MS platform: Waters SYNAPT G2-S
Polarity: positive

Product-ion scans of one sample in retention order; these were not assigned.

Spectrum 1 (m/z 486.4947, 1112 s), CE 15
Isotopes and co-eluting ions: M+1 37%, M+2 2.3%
(91.0527, 2%)
(117.1128, 2%)
(212.2345, 8%)
(212.2397, 3%)
(240.2652, 11%)
(394.4362, 48%)
(395.4386, 13%)
(400.9781, 6%)
(411.1232, 2%)
(484.7163, 2%)
(486.4953, 100%)

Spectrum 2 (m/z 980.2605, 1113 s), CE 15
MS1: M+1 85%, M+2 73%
(73.0463, 12%)
(147.0628, 18%)
(207.0291, 15%)
(221.0808, 55%)
(266.9944, 18%)
(281.0467, 100%)
(282.0455, 22%)
(341.0121, 89%)
(342.0115, 22%)
(343.0113, 13%)
(355.0646, 52%)
(356.0639, 17%)
(415.0277, 18%)
(429.0822, 57%)
(430.0829, 29%)
(503.0977, 25%)
(504.0980, 12%)
(980.2667, 35%)

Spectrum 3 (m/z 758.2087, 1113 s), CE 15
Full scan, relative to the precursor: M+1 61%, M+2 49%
(147.0632, 21%)
(207.0298, 23%)
(221.0800, 23%)
(266.9928, 14%)
(281.0468, 100%)
(282.0478, 28%)
(283.0443, 19%)
(326.9608, 14%)
(341.0113, 36%)
(342.0117, 16%)
(343.0096, 8%)
(355.0633, 26%)
(415.0248, 8%)
(415.0340, 13%)
(429.0806, 27%)
(503.1010, 9%)
(504.0991, 16%)
(758.2075, 25%)

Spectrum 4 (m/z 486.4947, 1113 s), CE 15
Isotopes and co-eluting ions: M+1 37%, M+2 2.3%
(61.9656, 3%)
(71.0857, 2%)
(91.0526, 5%)
(198.2149, 2%)
(204.9827, 2%)
(212.2334, 17%)
(238.2545, 2%)
(240.2642, 12%)
(241.2718, 4%)
(259.1346, 2%)
(306.3407, 2%)
(359.3171, 2%)
(389.2095, 3%)
(394.4345, 37%)
(395.0251, 2%)
(395.4371, 15%)
(473.4429, 2%)
(486.4961, 100%)

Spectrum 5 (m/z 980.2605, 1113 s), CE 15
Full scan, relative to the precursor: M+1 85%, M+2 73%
(73.0475, 12%)
(147.0648, 27%)
(207.0288, 33%)
(221.0800, 67%)
(281.0463, 100%)
(282.0457, 24%)
(282.0512, 19%)
(283.0445, 30%)
(341.0120, 80%)
(355.0632, 81%)
(356.0640, 22%)
(415.0281, 21%)
(429.0811, 69%)
(430.0819, 18%)
(431.0776, 14%)
(503.0986, 40%)
(504.0965, 17%)
(980.2608, 57%)

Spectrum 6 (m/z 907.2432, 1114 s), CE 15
(147.0631, 30%)
(207.0276, 28%)
(207.0340, 16%)
(221.0820, 84%)
(222.0807, 21%)
(266.9924, 20%)
(281.0468, 52%)
(341.0131, 92%)
(342.0130, 45%)
(343.0086, 15%)
(355.0654, 100%)
(356.0643, 38%)
(357.0595, 24%)
(429.0809, 80%)
(430.0772, 25%)
(430.0865, 27%)
(431.0837, 21%)
(907.2440, 73%)

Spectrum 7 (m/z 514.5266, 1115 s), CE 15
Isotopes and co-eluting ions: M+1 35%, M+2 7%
(240.2666, 20%)
(241.2668, 10%)
(268.2923, 2%)
(345.1324, 3%)
(347.1454, 4%)
(422.4652, 45%)
(423.4689, 13%)
(424.4707, 4%)
(456.2605, 2%)
(461.1582, 3%)
(514.5270, 100%)

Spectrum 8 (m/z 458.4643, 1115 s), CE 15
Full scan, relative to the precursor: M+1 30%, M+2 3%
(91.0530, 3%)
(198.2169, 6%)
(212.2315, 15%)
(212.2360, 18%)
(213.2416, 5%)
(316.9664, 3%)
(343.3344, 2%)
(348.7064, 2%)
(366.4032, 42%)
(367.4086, 11%)
(374.1451, 3%)
(433.2166, 2%)
(458.4662, 100%)

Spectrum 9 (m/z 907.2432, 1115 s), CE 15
(147.0639, 39%)
(207.0298, 40%)
(221.0818, 62%)
(266.9950, 23%)
(267.9968, 17%)
(268.9895, 14%)
(281.0458, 69%)
(282.0466, 27%)
(341.0123, 100%)
(342.0165, 32%)
(355.0639, 100%)
(356.0669, 44%)
(357.0601, 26%)
(429.0745, 33%)
(429.0820, 93%)
(430.0796, 52%)
(431.0785, 20%)
(907.2430, 62%)

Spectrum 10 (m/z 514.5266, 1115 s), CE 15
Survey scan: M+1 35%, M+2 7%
(240.2641, 21%)
(241.2665, 2%)
(254.0920, 2%)
(268.2940, 2%)
(422.4656, 38%)
(423.4694, 11%)
(514.5249, 100%)

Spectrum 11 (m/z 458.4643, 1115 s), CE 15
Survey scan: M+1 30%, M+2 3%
(198.2160, 2%)
(198.2203, 5%)
(212.2340, 24%)
(213.2387, 7%)
(240.2911, 3%)
(366.4034, 58%)
(367.4079, 12%)
(458.4636, 100%)

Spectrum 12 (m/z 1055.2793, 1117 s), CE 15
(147.0643, 11%)
(207.0292, 23%)
(221.0817, 50%)
(266.9954, 15%)
(281.0474, 95%)
(282.0486, 15%)
(341.0107, 27%)
(343.0133, 13%)
(355.0648, 100%)
(356.0690, 40%)
(415.0302, 18%)
(416.0318, 11%)
(429.0784, 16%)
(429.0853, 16%)
(430.0786, 18%)
(503.0990, 25%)
(662.9756, 11%)
(1055.2826, 50%)
